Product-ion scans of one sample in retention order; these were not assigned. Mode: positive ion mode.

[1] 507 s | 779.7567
x=132.138 y=100, x=474.336 y=3, x=744.620 y=12, x=779.761 y=88

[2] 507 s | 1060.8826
x=413.265 y=5, x=670.612 y=100, x=1060.887 y=37

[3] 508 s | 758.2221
x=147.065 y=2, x=207.031 y=1, x=221.083 y=3, x=266.997 y=1, x=281.050 y=15, x=295.102 y=1, x=326.965 y=1, x=341.017 y=7, x=355.070 y=5, x=369.120 y=1, x=415.036 y=5, x=429.088 y=10, x=503.106 y=13, x=741.197 y=1, x=758.219 y=100

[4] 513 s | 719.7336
x=88.113 y=17, x=184.070 y=1, x=282.288 y=2, x=283.283 y=2, x=313.274 y=4, x=314.277 y=2, x=339.284 y=2, x=340.300 y=1, x=397.348 y=4, x=398.334 y=3, x=420.345 y=2, x=577.517 y=2, x=578.517 y=18, x=604.537 y=47, x=614.614 y=2, x=632.609 y=1, x=632.636 y=4, x=633.647 y=4, x=651.655 y=8, x=656.622 y=9, x=674.645 y=6, x=684.605 y=2, x=702.487 y=2, x=702.575 y=3, x=719.723 y=100

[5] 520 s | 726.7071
x=59.063 y=17, x=88.114 y=42, x=89.114 y=6, x=132.144 y=3, x=350.345 y=6, x=351.343 y=4, x=363.285 y=6, x=453.351 y=4, x=455.364 y=6, x=606.561 y=7, x=628.549 y=7, x=639.654 y=4, x=667.490 y=6, x=668.579 y=3, x=668.619 y=100, x=683.491 y=3, x=685.431 y=18, x=691.562 y=5, x=691.595 y=10, x=708.558 y=5, x=708.606 y=8, x=709.609 y=17, x=709.646 y=7

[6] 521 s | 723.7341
x=59.062 y=4, x=88.114 y=13, x=249.255 y=3, x=580.346 y=2, x=580.365 y=2, x=608.579 y=3, x=618.617 y=14, x=624.622 y=4, x=625.519 y=3, x=636.635 y=6, x=650.641 y=8, x=705.613 y=2, x=706.504 y=43, x=723.731 y=100

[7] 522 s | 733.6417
x=59.063 y=8, x=88.115 y=3, x=184.072 y=24, x=185.073 y=7, x=322.290 y=1, x=343.166 y=1, x=466.399 y=1, x=592.562 y=2, x=592.611 y=2, x=632.620 y=2, x=648.568 y=2, x=715.705 y=2, x=716.509 y=3, x=716.523 y=3, x=716.548 y=1, x=716.706 y=2, x=733.632 y=100

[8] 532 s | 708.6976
x=59.064 y=37, x=264.268 y=3, x=614.621 y=1, x=632.633 y=14, x=650.645 y=3, x=706.426 y=2, x=708.694 y=100

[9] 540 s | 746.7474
x=59.063 y=1, x=88.113 y=9, x=102.128 y=4, x=184.073 y=12, x=339.286 y=1, x=350.343 y=1, x=351.342 y=1, x=391.323 y=1, x=395.362 y=1, x=408.360 y=1, x=425.360 y=3, x=445.330 y=1, x=447.385 y=1, x=605.547 y=20, x=627.527 y=1, x=631.542 y=1, x=631.568 y=2, x=659.640 y=1, x=678.674 y=1, x=711.625 y=5, x=728.687 y=1, x=729.539 y=1, x=729.633 y=5, x=744.297 y=1, x=746.738 y=100

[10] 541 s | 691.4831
x=177.127 y=1, x=233.188 y=3, x=235.045 y=1, x=278.283 y=1, x=279.288 y=1, x=291.112 y=3, x=301.138 y=1, x=324.322 y=1, x=347.177 y=19, x=350.341 y=2, x=370.362 y=1, x=373.190 y=1, x=403.241 y=14, x=413.265 y=1, x=459.300 y=11, x=550.491 y=1, x=576.501 y=6, x=655.664 y=1, x=661.648 y=2, x=661.687 y=1, x=673.642 y=2, x=673.661 y=4, x=674.363 y=1, x=674.669 y=1, x=691.483 y=100

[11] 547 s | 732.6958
x=74.098 y=1, x=88.113 y=10, x=184.072 y=20, x=367.335 y=1, x=547.328 y=1, x=591.529 y=1, x=732.697 y=100

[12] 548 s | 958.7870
x=132.137 y=3, x=184.073 y=5, x=680.623 y=6, x=817.713 y=3, x=821.477 y=2, x=900.740 y=100, x=958.782 y=85

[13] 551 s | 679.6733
x=264.268 y=6, x=265.273 y=4, x=292.299 y=9, x=293.303 y=8, x=361.352 y=3, x=362.355 y=4, x=363.361 y=5, x=364.363 y=2, x=642.634 y=8, x=643.650 y=11, x=644.640 y=100, x=661.667 y=88, x=662.643 y=3

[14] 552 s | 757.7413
x=83.087 y=1, x=100.113 y=20, x=337.241 y=4, x=338.245 y=4, x=397.289 y=1, x=552.501 y=1, x=637.536 y=1, x=696.589 y=1, x=697.586 y=17, x=740.648 y=1, x=757.742 y=100

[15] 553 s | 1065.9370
x=149.022 y=11, x=167.034 y=3, x=261.149 y=3, x=279.159 y=7, x=360.352 y=4, x=391.284 y=100, x=408.313 y=4, x=640.625 y=78, x=658.641 y=3, x=675.666 y=24, x=978.785 y=6, x=1065.940 y=37

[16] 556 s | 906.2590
x=207.032 y=1, x=221.084 y=3, x=281.051 y=3, x=295.103 y=1, x=341.018 y=4, x=355.069 y=11, x=369.121 y=1, x=415.036 y=1, x=429.088 y=17, x=489.054 y=1, x=503.107 y=1, x=577.126 y=1, x=651.142 y=1, x=889.232 y=1, x=906.257 y=100

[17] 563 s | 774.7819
x=88.113 y=13, x=184.071 y=6, x=262.252 y=1, x=264.269 y=2, x=363.283 y=1, x=385.281 y=1, x=492.485 y=1, x=502.496 y=1, x=518.491 y=1, x=520.500 y=2, x=520.529 y=1, x=633.572 y=1, x=659.581 y=2, x=687.658 y=1, x=687.684 y=1, x=739.518 y=1, x=739.562 y=1, x=739.656 y=4, x=739.683 y=2, x=756.725 y=6, x=757.523 y=1, x=757.600 y=1, x=757.662 y=4, x=757.739 y=1, x=774.780 y=100

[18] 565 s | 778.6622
x=209.012 y=2, x=221.048 y=14, x=237.043 y=4, x=461.293 y=6, x=473.330 y=25, x=489.325 y=4, x=491.337 y=6, x=713.577 y=3, x=725.607 y=9, x=731.582 y=2, x=743.620 y=96, x=761.625 y=15, x=778.655 y=100

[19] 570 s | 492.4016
x=60.085 y=2, x=88.115 y=3, x=102.129 y=100, x=149.024 y=2, x=251.047 y=4, x=307.111 y=6, x=325.218 y=4, x=363.172 y=18, x=369.005 y=3, x=399.048 y=3, x=419.234 y=13, x=475.298 y=28, x=475.422 y=2, x=492.403 y=70

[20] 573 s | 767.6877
x=59.063 y=7, x=88.114 y=1, x=171.153 y=1, x=184.073 y=1, x=313.273 y=1, x=389.302 y=1, x=468.374 y=1, x=494.397 y=1, x=494.426 y=3, x=495.437 y=2, x=496.432 y=4, x=498.450 y=1, x=521.448 y=1, x=522.448 y=2, x=523.475 y=1, x=524.471 y=4, x=550.480 y=1, x=577.521 y=1, x=578.513 y=2, x=626.497 y=1, x=626.516 y=5, x=626.530 y=2, x=647.658 y=2, x=648.622 y=1, x=648.642 y=2, x=652.513 y=1, x=708.521 y=2, x=767.686 y=100

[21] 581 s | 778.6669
x=209.011 y=1, x=221.047 y=8, x=237.041 y=2, x=461.294 y=3, x=473.328 y=13, x=481.422 y=2, x=489.323 y=2, x=491.340 y=3, x=493.421 y=1, x=505.423 y=2, x=507.440 y=8, x=509.456 y=3, x=519.438 y=2, x=521.454 y=4, x=533.455 y=3, x=535.472 y=4, x=537.485 y=1, x=547.474 y=1, x=549.489 y=1, x=575.507 y=1, x=713.575 y=2, x=725.612 y=5, x=731.587 y=2, x=743.620 y=53, x=760.649 y=2, x=760.751 y=2, x=761.632 y=9, x=778.674 y=100

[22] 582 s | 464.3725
x=74.098 y=88, x=88.112 y=2, x=132.143 y=2, x=171.143 y=3, x=341.016 y=3, x=343.003 y=3, x=429.378 y=9, x=431.097 y=4, x=447.110 y=5, x=447.340 y=4, x=447.364 y=2, x=464.373 y=100

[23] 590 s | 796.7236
x=59.064 y=4, x=88.113 y=5, x=132.133 y=3, x=184.078 y=1, x=496.442 y=1, x=497.439 y=1, x=522.451 y=1, x=523.436 y=2, x=523.469 y=4, x=524.470 y=4, x=525.470 y=5, x=537.472 y=1, x=537.494 y=1, x=549.461 y=1, x=549.480 y=1, x=550.496 y=1, x=551.488 y=3, x=551.512 y=1, x=577.530 y=2, x=655.560 y=16, x=745.502 y=2, x=761.514 y=2, x=761.711 y=1, x=763.502 y=1, x=779.591 y=1, x=779.662 y=2, x=779.717 y=4, x=796.724 y=100

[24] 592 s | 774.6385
x=165.091 y=24, x=269.226 y=9, x=429.372 y=7, x=453.430 y=5, x=481.401 y=21, x=501.429 y=3, x=697.589 y=12, x=757.611 y=100, x=774.650 y=32

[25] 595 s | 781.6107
x=197.080 y=8, x=452.358 y=2, x=482.427 y=2, x=494.415 y=2, x=494.433 y=2, x=496.444 y=4, x=507.442 y=5, x=508.442 y=11, x=509.455 y=6, x=510.459 y=15, x=521.455 y=4, x=522.457 y=9, x=523.473 y=4, x=524.472 y=7, x=535.475 y=5, x=536.474 y=12, x=537.484 y=3, x=538.490 y=7, x=549.481 y=2, x=550.482 y=4, x=552.496 y=2, x=563.516 y=1, x=564.505 y=4, x=578.517 y=1, x=746.625 y=6, x=746.706 y=1, x=763.769 y=3, x=781.602 y=100

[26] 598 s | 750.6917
x=88.113 y=33, x=339.291 y=2, x=387.293 y=5, x=451.415 y=16, x=453.430 y=48, x=477.430 y=86, x=479.444 y=53, x=481.457 y=7, x=505.462 y=9, x=547.471 y=5, x=575.503 y=25, x=577.523 y=7, x=605.546 y=2, x=732.767 y=3, x=733.618 y=3, x=733.644 y=2, x=733.679 y=10, x=750.698 y=100

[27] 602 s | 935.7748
x=59.063 y=4, x=521.457 y=1, x=562.505 y=1, x=588.496 y=1, x=600.507 y=1, x=612.495 y=1, x=626.536 y=1, x=627.547 y=1, x=628.502 y=1, x=628.538 y=2, x=648.494 y=1, x=750.404 y=1, x=850.694 y=6, x=875.666 y=13, x=875.754 y=1, x=876.632 y=1, x=877.735 y=2, x=900.759 y=2, x=900.787 y=1, x=917.916 y=1, x=918.740 y=1, x=918.774 y=3, x=935.776 y=100

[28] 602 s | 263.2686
x=82.998 y=2, x=86.099 y=12, x=101.007 y=4, x=101.949 y=2, x=104.995 y=3, x=132.139 y=100, x=143.053 y=5, x=146.151 y=2, x=203.115 y=2, x=263.269 y=29

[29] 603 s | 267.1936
x=59.064 y=4, x=67.061 y=6, x=84.083 y=4, x=88.113 y=4, x=98.983 y=30, x=155.049 y=14, x=166.092 y=2, x=166.100 y=7, x=184.067 y=8, x=184.178 y=8, x=249.168 y=10, x=249.181 y=15, x=250.123 y=27, x=267.192 y=100

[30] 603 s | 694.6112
x=457.367 y=2, x=579.533 y=100, x=677.505 y=3, x=677.583 y=4, x=694.613 y=20

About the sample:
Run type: pooled QC
Study: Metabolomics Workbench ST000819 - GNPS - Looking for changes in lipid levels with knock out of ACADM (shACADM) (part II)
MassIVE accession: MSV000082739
